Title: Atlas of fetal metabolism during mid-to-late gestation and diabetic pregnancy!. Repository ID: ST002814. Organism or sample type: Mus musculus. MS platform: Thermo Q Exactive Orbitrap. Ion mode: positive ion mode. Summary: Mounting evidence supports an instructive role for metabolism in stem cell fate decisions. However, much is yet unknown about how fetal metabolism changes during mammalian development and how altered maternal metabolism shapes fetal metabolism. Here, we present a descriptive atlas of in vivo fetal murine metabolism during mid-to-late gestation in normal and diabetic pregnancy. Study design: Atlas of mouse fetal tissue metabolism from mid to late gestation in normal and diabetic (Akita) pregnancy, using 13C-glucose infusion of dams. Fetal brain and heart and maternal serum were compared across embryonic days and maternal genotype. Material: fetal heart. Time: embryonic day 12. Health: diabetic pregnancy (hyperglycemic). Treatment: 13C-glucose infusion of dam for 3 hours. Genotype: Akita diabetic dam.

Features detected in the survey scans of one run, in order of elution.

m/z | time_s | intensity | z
171.120 | 21 | 7.1e3 | -
193.143 | 21 | 4.4e3 | -
212.175 | 31 | 3.6e4 | -
268.153 | 31 | 5.7e3 | -
297.085 | 31 | 5.2e3 | -
225.184 | 31 | 5.0e3 | -
312.143 | 31 | 4.3e3 | -
212.063 | 34 | 5.7e4 | -
171.120 | 34 | 8.1e3 | -
255.231 | 34 | 5.1e3 | -
144.081 | 34 | 4.4e3 | -
213.132 | 41 | 5.8e3 | -
138.091 | 41 | 4.6e3 | -
174.149 | 41 | 4.2e3 | -
125.096 | 41 | 3.9e3 | -
179.106 | 41 | 3.7e3 | -
97.992 | 45 | 4.9e3 | -
249.195 | 45 | 4.8e3 | -
194.129 | 45 | 4.5e3 | -
104.099 | 48 | 5.6e3 | -
240.122 | 48 | 3.9e3 | -
402.040 | 48 | 3.8e3 | -
212.053 | 51 | 2.2e4 | -
211.144 | 51 | 5.1e3 | -
201.148 | 51 | 4.9e3 | -
166.049 | 51 | 4.6e3 | -
212.138 | 55 | 2.3e4 | -
171.185 | 55 | 1.2e4 | -
171.105 | 55 | 6.0e3 | -
333.168 | 55 | 5.9e3 | -
196.016 | 55 | 5.1e3 | -
91.054 | 58 | 4.9e3 | -
137.132 | 58 | 4.8e3 | -
260.148 | 58 | 4.7e3 | -
242.138 | 58 | 4.6e3 | -
342.169 | 58 | 4.5e3 | -
212.111 | 61 | 1.7e4 | -
448.145 | 61 | 4.7e3 | -
526.430 | 61 | 4.7e3 | -
212.118 | 65 | 2.5e4 | -
212.074 | 65 | 2.1e4 | -
271.142 | 65 | 8.1e3 | -
203.955 | 65 | 5.1e3 | -
139.086 | 65 | 5.0e3 | -
224.091 | 65 | 4.7e3 | -
327.169 | 65 | 4.0e3 | -
212.178 | 68 | 4.3e4 | -
154.990 | 68 | 1.1e4 | -
171.120 | 68 | 8.6e3 | -
123.117 | 68 | 4.5e3 | -
120.081 | 68 | 3.9e3 | -
356.005 | 72 | 4.0e3 | -
212.060 | 75 | 9.3e4 | -
239.127 | 104 | 1.7e5 | -
230.175 | 115 | 1.9e5 | -
141.091 | 115 | 1.7e5 | -
167.106 | 115 | 1.4e5 | -
117.091 | 115 | 1.3e5 | -
230.139 | 118 | 1.9e5 | -
302.159 | 121 | 1.8e5 | -
311.305 | 121 | 1.4e5 | -
143.106 | 121 | 1.1e5 | -
124.087 | 123 | 1.7e5 | -
283.330 | 123 | 1.7e5 | -
194.117 | 123 | 1.7e5 | -
395.362 | 123 | 1.0e5 | -
452.383 | 123 | 8.5e4 | -
383.326 | 126 | 1.8e5 | -
304.211 | 126 | 1.4e5 | -
318.239 | 126 | 9.2e4 | -
168.123 | 130 | 1.6e5 | -
162.112 | 130 | 1.1e5 | -
86.060 | 130 | 8.9e4 | -
314.146 | 130 | 8.0e4 | -
192.089 | 130 | 7.8e4 | -
112.087 | 130 | 6.2e4 | -
143.081 | 133 | 1.2e5 | -
353.265 | 133 | 1.1e5 | -
125.071 | 133 | 9.4e4 | -
441.151 | 133 | 8.0e4 | -
174.055 | 133 | 6.2e4 | -
204.069 | 133 | 5.5e4 | -
100.076 | 136 | 1.3e5 | -
172.096 | 136 | 1.3e5 | -
280.207 | 136 | 7.1e4 | -
152.070 | 136 | 6.0e4 | -
146.072 | 139 | 1.7e5 | -
272.294 | 139 | 1.4e5 | -
192.069 | 139 | 1.1e5 | -
173.128 | 139 | 9.5e4 | -
214.143 | 139 | 5.0e4 | -
132.102 | 139 | 4.5e4 | -
282.340 | 142 | 1.1e5 | -
218.175 | 142 | 1.0e5 | -
234.133 | 142 | 9.9e4 | -
382.300 | 142 | 5.4e4 | -
190.049 | 142 | 5.3e4 | -
590.359 | 142 | 4.5e4 | -
185.098 | 142 | 4.2e4 | -
237.196 | 142 | 3.4e4 | -
240.143 | 145 | 1.2e5 | -
188.091 | 145 | 6.4e4 | -
149.117 | 145 | 4.2e4 | -
282.239 | 145 | 4.2e4 | -
207.124 | 145 | 3.3e4 | -
223.117 | 148 | 1.3e5 | -
120.066 | 148 | 7.2e4 | -
161.092 | 148 | 6.9e4 | -
212.082 | 148 | 5.2e4 | -
273.297 | 148 | 3.6e4 | -
354.284 | 148 | 3.2e4 | -
148.042 | 148 | 3.1e4 | -
124.097 | 148 | 3.0e4 | -
260.149 | 148 | 2.6e4 | -
404.326 | 151 | 8.9e4 | -
159.113 | 151 | 6.2e4 | -
141.077 | 151 | 4.0e4 | -
146.980 | 154 | 8.6e4 | -
112.076 | 154 | 4.3e4 | -
167.092 | 154 | 3.7e4 | -
214.252 | 154 | 2.2e4 | -
144.982 | 157 | 1.8e5 | -
170.092 | 157 | 6.6e4 | -
149.081 | 157 | 2.7e4 | -
237.133 | 157 | 2.3e4 | -
176.128 | 160 | 9.9e4 | -
97.040 | 160 | 9.8e4 | -
250.093 | 160 | 9.0e4 | -
138.055 | 160 | 7.6e4 | -
159.076 | 160 | 4.0e4 | -
332.330 | 160 | 4.0e4 | -
210.133 | 160 | 3.9e4 | -
83.061 | 160 | 3.6e4 | -
142.061 | 160 | 2.7e4 | -
212.033 | 160 | 2.5e4 | -
128.953 | 160 | 2.4e4 | -
214.155 | 160 | 2.2e4 | -
150.058 | 160 | 2.1e4 | -
318.154 | 160 | 2.0e4 | -
142.086 | 164 | 6.9e4 | -
189.123 | 164 | 6.5e4 | -
166.107 | 164 | 5.5e4 | -
380.086 | 164 | 4.1e4 | -
174.112 | 167 | 1.3e5 | -
139.050 | 167 | 5.5e4 | -
252.109 | 167 | 4.5e4 | -
156.065 | 167 | 2.7e4 | -
129.066 | 167 | 2.3e4 | -
124.039 | 170 | 1.3e5 | -
146.027 | 170 | 4.3e4 | -
216.066 | 170 | 2.9e4 | -
196.118 | 170 | 2.2e4 | -
224.128 | 170 | 1.5e4 | -
162.149 | 173 | 1.1e5 | -
304.299 | 173 | 7.6e4 | -
158.081 | 173 | 6.7e4 | -
232.117 | 173 | 2.0e4 | -
226.128 | 173 | 1.6e4 | -
178.035 | 173 | 1.5e4 | -
168.065 | 176 | 9.9e4 | -
212.104 | 176 | 5.2e4 | -
176.091 | 176 | 4.7e4 | -
245.149 | 176 | 3.6e4 | -
286.102 | 176 | 2.8e4 | -
212.078 | 176 | 2.4e4 | -
266.138 | 176 | 2.2e4 | -
211.144 | 176 | 1.8e4 | -
122.024 | 176 | 1.8e4 | -
280.162 | 176 | 1.8e4 | -
212.112 | 176 | 1.7e4 | -
140.034 | 179 | 1.6e5 | -
240.101 | 179 | 6.3e4 | -
219.133 | 179 | 5.8e4 | -
378.070 | 179 | 4.3e4 | -
212.137 | 179 | 3.5e4 | -
203.102 | 179 | 3.4e4 | -
168.102 | 179 | 3.2e4 | -
269.160 | 179 | 2.5e4 | -
462.149 | 179 | 1.7e4 | -
219.018 | 179 | 1.7e4 | -
193.002 | 179 | 1.7e4 | -
226.107 | 179 | 1.5e4 | -
276.180 | 182 | 1.1e5 | -
148.133 | 182 | 5.8e4 | -
283.103 | 182 | 5.1e4 | -
151.061 | 182 | 4.3e4 | -
206.081 | 182 | 3.3e4 | -
236.091 | 182 | 2.9e4 | -
101.060 | 182 | 2.7e4 | -
260.160 | 182 | 2.4e4 | -
215.102 | 182 | 2.1e4 | -
85.065 | 182 | 2.0e4 | -
248.112 | 182 | 1.7e4 | -
191.164 | 182 | 1.6e4 | -
209.102 | 182 | 1.6e4 | -
309.326 | 182 | 1.5e4 | -
220.083 | 186 | 8.7e4 | -
163.050 | 186 | 3.0e4 | -
227.102 | 186 | 1.6e4 | -
118.061 | 186 | 1.6e4 | -
230.084 | 186 | 1.5e4 | -
134.081 | 189 | 1.1e5 | -
116.071 | 189 | 6.9e4 | -
164.091 | 189 | 3.2e4 | -
446.194 | 189 | 2.6e4 | -
180.065 | 189 | 1.3e4 | -
256.175 | 189 | 1.2e4 | -
213.112 | 189 | 1.1e4 | -
220.031 | 192 | 4.4e4 | -
220.206 | 192 | 2.8e4 | -
329.004 | 192 | 2.7e4 | -
220.103 | 192 | 2.7e4 | -
256.058 | 195 | 4.6e4 | -
465.208 | 195 | 2.4e4 | -
231.143 | 195 | 1.9e4 | -
312.129 | 195 | 1.7e4 | -
475.168 | 195 | 1.5e4 | -
238.093 | 198 | 1.2e5 | -
134.027 | 198 | 1.1e5 | -
220.152 | 198 | 9.4e4 | -
246.114 | 198 | 3.8e4 | -
480.194 | 198 | 3.7e4 | -
264.081 | 198 | 3.5e4 | -
268.153 | 198 | 2.6e4 | -
113.035 | 198 | 1.9e4 | -
166.975 | 198 | 1.5e4 | -
217.082 | 198 | 1.4e4 | -
167.045 | 198 | 1.4e4 | -
243.137 | 198 | 1.3e4 | -
233.113 | 198 | 1.2e4 | -
258.073 | 202 | 9.0e4 | -
220.109 | 202 | 6.3e4 | -
281.294 | 202 | 3.0e4 | -
165.086 | 202 | 2.8e4 | -
180.044 | 202 | 1.3e4 | -
453.186 | 205 | 1.5e5 | 1
150.112 | 205 | 1.3e5 | -
271.113 | 205 | 5.1e4 | -
220.203 | 205 | 4.0e4 | -
273.120 | 205 | 3.4e4 | -
268.053 | 205 | 2.3e4 | -
268.088 | 205 | 2.0e4 | -
98.023 | 205 | 1.8e4 | -
220.100 | 205 | 1.7e4 | -
479.191 | 208 | 1.8e5 | -
323.180 | 208 | 1.3e5 | 1
464.205 | 208 | 1.1e5 | -
400.243 | 208 | 1.1e5 | -
147.075 | 208 | 9.8e4 | -
184.096 | 208 | 7.7e4 | -
461.209 | 208 | 7.5e4 | 1
145.069 | 208 | 6.8e4 | -
269.100 | 208 | 4.8e4 | -
221.115 | 208 | 4.1e4 | -
486.187 | 208 | 2.5e4 | -
272.117 | 208 | 2.2e4 | -
390.222 | 208 | 2.0e4 | -
277.183 | 208 | 1.9e4 | -
324.091 | 208 | 1.8e4 | -
135.066 | 208 | 1.5e4 | -
234.150 | 208 | 1.1e4 | -
258.108 | 211 | 8.6e4 | -
90.055 | 211 | 4.3e4 | -
133.069 | 211 | 3.1e4 | -
182.056 | 211 | 3.0e4 | -
255.144 | 211 | 2.6e4 | -
99.056 | 211 | 1.6e4 | -
259.128 | 211 | 1.5e4 | -
165.076 | 211 | 1.4e4 | -
212.069 | 211 | 1.4e4 | -
372.077 | 211 | 1.2e4 | -
244.104 | 211 | 1.0e4 | -
114.055 | 214 | 8.2e4 | -
212.064 | 214 | 7.2e4 | -
127.015 | 214 | 2.6e4 | -
242.112 | 214 | 2.5e4 | -
446.069 | 214 | 2.2e4 | -
231.123 | 214 | 1.1e4 | -
178.053 | 214 | 1.0e4 | -
300.201 | 214 | 9.4e3 | -
212.131 | 217 | 6.9e4 | -
355.171 | 217 | 6.5e4 | -
220.156 | 217 | 5.0e4 | -
218.102 | 217 | 3.6e4 | -
136.067 | 217 | 3.5e4 | -
165.113 | 217 | 3.4e4 | -
182.102 | 217 | 2.8e4 | -
234.982 | 217 | 2.4e4 | -
212.115 | 217 | 2.2e4 | -
177.054 | 217 | 2.2e4 | -
179.091 | 217 | 1.9e4 | -
245.095 | 217 | 1.7e4 | -
136.072 | 217 | 1.7e4 | -
296.089 | 217 | 1.5e4 | -
520.231 | 217 | 1.3e4 | -
257.168 | 217 | 1.2e4 | -
196.097 | 217 | 1.1e4 | -
434.333 | 217 | 9.6e3 | -
137.059 | 221 | 1.1e5 | -
146.081 | 221 | 8.7e4 | -
347.148 | 221 | 6.8e4 | -
313.175 | 221 | 5.6e4 | -
192.086 | 221 | 5.0e4 | -
128.071 | 221 | 4.3e4 | -
220.144 | 221 | 3.3e4 | -
228.170 | 221 | 2.9e4 | -
134.072 | 221 | 2.5e4 | -
220.073 | 221 | 2.1e4 | -
168.032 | 221 | 2.0e4 | -
220.095 | 221 | 1.8e4 | -
195.065 | 221 | 1.6e4 | -
151.086 | 221 | 1.4e4 | -
209.103 | 221 | 1.3e4 | -
119.035 | 221 | 1.0e4 | -
212.105 | 224 | 6.7e4 | -
300.120 | 224 | 6.6e4 | -
200.164 | 224 | 6.4e4 | -
383.216 | 224 | 5.7e4 | -
175.107 | 224 | 3.4e4 | -
212.053 | 224 | 2.9e4 | -
328.138 | 224 | 2.0e4 | -
135.075 | 224 | 1.7e4 | -
114.099 | 224 | 1.6e4 | -
180.086 | 224 | 1.5e4 | -
322.102 | 224 | 1.3e4 | -
182.048 | 224 | 1.2e4 | -
270.180 | 224 | 9.9e3 | -
136.044 | 227 | 6.4e4 | -
141.066 | 227 | 4.7e4 | -
333.176 | 227 | 4.1e4 | -
114.062 | 227 | 2.8e4 | -
186.076 | 227 | 2.7e4 | -
212.139 | 227 | 2.4e4 | -
171.076 | 227 | 2.4e4 | -
253.093 | 227 | 2.0e4 | -
246.144 | 227 | 1.9e4 | -
114.070 | 227 | 1.8e4 | -
198.043 | 227 | 1.6e4 | -
171.088 | 227 | 1.1e4 | -
234.170 | 227 | 9.8e3 | -
219.142 | 230 | 1.2e5 | -
111.055 | 230 | 1.0e5 | -
325.153 | 230 | 8.8e4 | 1
136.048 | 230 | 4.6e4 | -
115.063 | 230 | 4.4e4 | -
192.068 | 230 | 3.8e4 | -
228.268 | 230 | 2.9e4 | -
115.087 | 230 | 2.5e4 | -
210.133 | 230 | 2.0e4 | -
223.996 | 230 | 1.8e4 | -
154.990 | 230 | 1.5e4 | -
240.170 | 230 | 1.3e4 | -
100.040 | 230 | 1.3e4 | -
294.154 | 234 | 7.6e4 | 1
166.110 | 234 | 6.8e4 | -
136.078 | 234 | 5.3e4 | -
166.092 | 234 | 4.5e4 | -
114.079 | 234 | 4.4e4 | -
212.072 | 234 | 4.2e4 | -
202.014 | 234 | 4.0e4 | -
227.124 | 234 | 3.8e4 | -
385.196 | 234 | 3.2e4 | -
300.174 | 234 | 2.9e4 | -
114.062 | 234 | 2.7e4 | -
114.070 | 234 | 2.6e4 | -
166.097 | 234 | 2.3e4 | -
203.139 | 234 | 2.2e4 | -
447.357 | 234 | 2.0e4 | -
246.097 | 234 | 1.6e4 | -
154.072 | 234 | 1.3e4 | -
149.064 | 234 | 1.3e4 | -
404.217 | 237 | 3.7e4 | 1
103.055 | 237 | 3.4e4 | -
212.117 | 237 | 2.8e4 | -
361.138 | 237 | 2.8e4 | -
190.086 | 237 | 2.4e4 | -
199.156 | 237 | 2.3e4 | -
152.037 | 237 | 2.3e4 | -
413.101 | 237 | 1.9e4 | -
505.232 | 237 | 1.8e4 | -
326.145 | 237 | 1.7e4 | -
259.078 | 237 | 1.2e4 | -
276.143 | 237 | 9.8e3 | -
226.082 | 240 | 1.8e5 | 1
114.055 | 240 | 1.6e5 | 1
166.062 | 240 | 1.0e5 | -
166.079 | 240 | 7.8e4 | -
166.080 | 240 | 7.6e4 | -
166.107 | 240 | 6.9e4 | -
332.169 | 240 | 6.5e4 | -
210.050 | 240 | 6.5e4 | -
166.050 | 240 | 5.5e4 | -
329.083 | 240 | 5.0e4 | -
212.075 | 240 | 3.2e4 | -
149.060 | 240 | 3.0e4 | -
149.081 | 240 | 2.9e4 | -
421.137 | 240 | 2.8e4 | -
188.068 | 240 | 2.6e4 | -
126.066 | 240 | 2.4e4 | -
118.065 | 240 | 2.3e4 | -
